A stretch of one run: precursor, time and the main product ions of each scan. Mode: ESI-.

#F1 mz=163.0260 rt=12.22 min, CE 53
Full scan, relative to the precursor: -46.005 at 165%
+++ (> 33 %): 55.5204,66.2925,68.8942,70.6114,80.0784,113.2680,113.7835

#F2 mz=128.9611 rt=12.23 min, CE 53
+++ (> 33 %): 55.3017,81.0461,82.8674,84.9437
++ (8–33 %): 53.8770

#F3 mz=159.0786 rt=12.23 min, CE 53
+++ (> 33 %): 52.6605,62.4457,64.8617,70.0988,71.1792,91.3311

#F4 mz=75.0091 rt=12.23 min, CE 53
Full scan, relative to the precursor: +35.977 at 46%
+++ (> 33 %): 75.0091
++ (8–33 %): 53.4473,56.1302,57.8656,64.5516

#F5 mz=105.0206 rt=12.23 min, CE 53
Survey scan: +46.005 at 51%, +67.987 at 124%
+++ (> 33 %): 59.0139
++ (8–33 %): 53.9528,58.6928,63.2911,70.3636,79.5256,97.4446,100.1738,103.0948

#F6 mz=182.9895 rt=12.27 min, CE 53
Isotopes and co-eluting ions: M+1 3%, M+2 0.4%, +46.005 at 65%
+++ (> 33 %): 68.9959
++ (8–33 %): 112.9871

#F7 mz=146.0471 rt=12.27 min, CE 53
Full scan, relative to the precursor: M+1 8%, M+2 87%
+++ (> 33 %): 91.9877,91.9930,102.0573,123.1056

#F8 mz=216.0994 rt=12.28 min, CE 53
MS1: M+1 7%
+++ (> 33 %): 88.0413,91.9925,102.8766,146.8394,216.0990

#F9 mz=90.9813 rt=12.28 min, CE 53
+++ (> 33 %): 52.8879,60.9423,63.8414

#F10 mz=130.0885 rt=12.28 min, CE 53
+++ (> 33 %): 61.9883,91.9925
++ (8–33 %): 61.9857,88.0414,91.9875

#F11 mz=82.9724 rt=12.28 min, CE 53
+++ (> 33 %): 66.9594

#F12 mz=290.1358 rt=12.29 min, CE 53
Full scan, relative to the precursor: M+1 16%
+++ (> 33 %): 61.0676,87.0574,108.0010,143.8519,278.3322

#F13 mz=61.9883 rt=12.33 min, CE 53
+++ (> 33 %): 61.9884

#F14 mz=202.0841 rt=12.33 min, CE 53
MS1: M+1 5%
+++ (> 33 %): 88.0410
++ (8–33 %): 66.9639,76.0935,98.0259,100.9543,113.0371,139.1152,185.0584

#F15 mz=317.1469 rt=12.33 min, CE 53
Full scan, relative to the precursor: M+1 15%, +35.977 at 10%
+++ (> 33 %): 88.0413,101.0732
++ (8–33 %): 54.8273,56.5890,63.3958,74.4568,85.4707,92.7554,113.2294,136.7714,154.3031,255.4679

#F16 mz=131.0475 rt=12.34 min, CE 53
+++ (> 33 %): 52.7102,53.4827,63.6899,65.5287,69.7831,70.4834,75.0875,91.9892,114.0208

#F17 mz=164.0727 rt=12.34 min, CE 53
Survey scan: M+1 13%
+++ (> 33 %): 52.9407,57.9247,62.9509,72.0094

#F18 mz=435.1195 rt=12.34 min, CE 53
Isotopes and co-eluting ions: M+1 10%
+++ (> 33 %): 91.9886,91.9943,123.9538,128.0367,181.9711,222.1242,400.3080,413.7951,435.1205
++ (8–33 %): 75.0379

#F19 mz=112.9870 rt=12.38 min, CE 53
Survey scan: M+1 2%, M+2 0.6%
+++ (> 33 %): 68.9959

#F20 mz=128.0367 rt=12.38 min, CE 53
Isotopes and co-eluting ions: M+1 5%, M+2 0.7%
+++ (> 33 %): 128.0368
++ (8–33 %): 107.3056
+ (≤ 8 %): 54.4275,64.7096,66.6473,91.5219,123.4015

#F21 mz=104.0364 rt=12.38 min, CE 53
+++ (> 33 %): 72.0093,74.0250,104.0366
+ (≤ 8 %): 50.9125,65.0736

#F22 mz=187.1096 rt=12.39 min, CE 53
+++ (> 33 %): 51.1941,61.1026,64.1723,75.3563,92.7070,103.2322,112.6564,149.4004,157.0036,167.2796

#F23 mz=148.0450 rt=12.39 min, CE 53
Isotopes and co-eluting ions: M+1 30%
+++ (> 33 %): 51.7537,52.4886,54.3615,66.3667,91.9928,103.6491

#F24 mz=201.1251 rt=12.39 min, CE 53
+++ (> 33 %): 67.8489,81.2903,88.2322,146.5265,147.6860,182.9250

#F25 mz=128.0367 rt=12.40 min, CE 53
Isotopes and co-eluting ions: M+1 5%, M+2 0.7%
+++ (> 33 %): 51.6739,52.1698,54.9348,56.1223,60.3613,71.5909,84.9437,88.2315,90.4587,91.9896,107.6222,120.7793

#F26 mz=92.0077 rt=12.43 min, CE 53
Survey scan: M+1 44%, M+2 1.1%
+++ (> 33 %): 50.1287,55.1068,55.7297,57.0955,59.2652,63.9166,66.4655,73.1045,86.6842

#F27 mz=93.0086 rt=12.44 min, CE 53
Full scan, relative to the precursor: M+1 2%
+++ (> 33 %): 65.0147,93.0104

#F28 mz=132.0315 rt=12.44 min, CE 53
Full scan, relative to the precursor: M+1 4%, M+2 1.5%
+++ (> 33 %): 88.0413,132.0320
++ (8–33 %): 71.0141,91.9916,115.0050

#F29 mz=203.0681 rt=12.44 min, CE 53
+++ (> 33 %): 74.0251,91.9925,194.1716,198.8249

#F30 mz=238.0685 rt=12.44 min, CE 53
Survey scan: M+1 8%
+++ (> 33 %): 61.9883
++ (8–33 %): 140.0981
+ (≤ 8 %): 57.0734,63.3437,67.5715,79.1621,108.3660,124.7557,167.6087,189.5313

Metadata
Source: Mus musculus
Mass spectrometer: Thermo Q Exactive Orbitrap
Time: 4 h after injection
Material: duodenum intestinal content
Treatment: intracerebroventricular leptin
Dose: 3 µg per mouse
Sample: treatment group: Leptin; chromatography: HILIC; Merck SeQuant ZIC-HILIC (150 x 2.1 mm, 5 µm)
Project: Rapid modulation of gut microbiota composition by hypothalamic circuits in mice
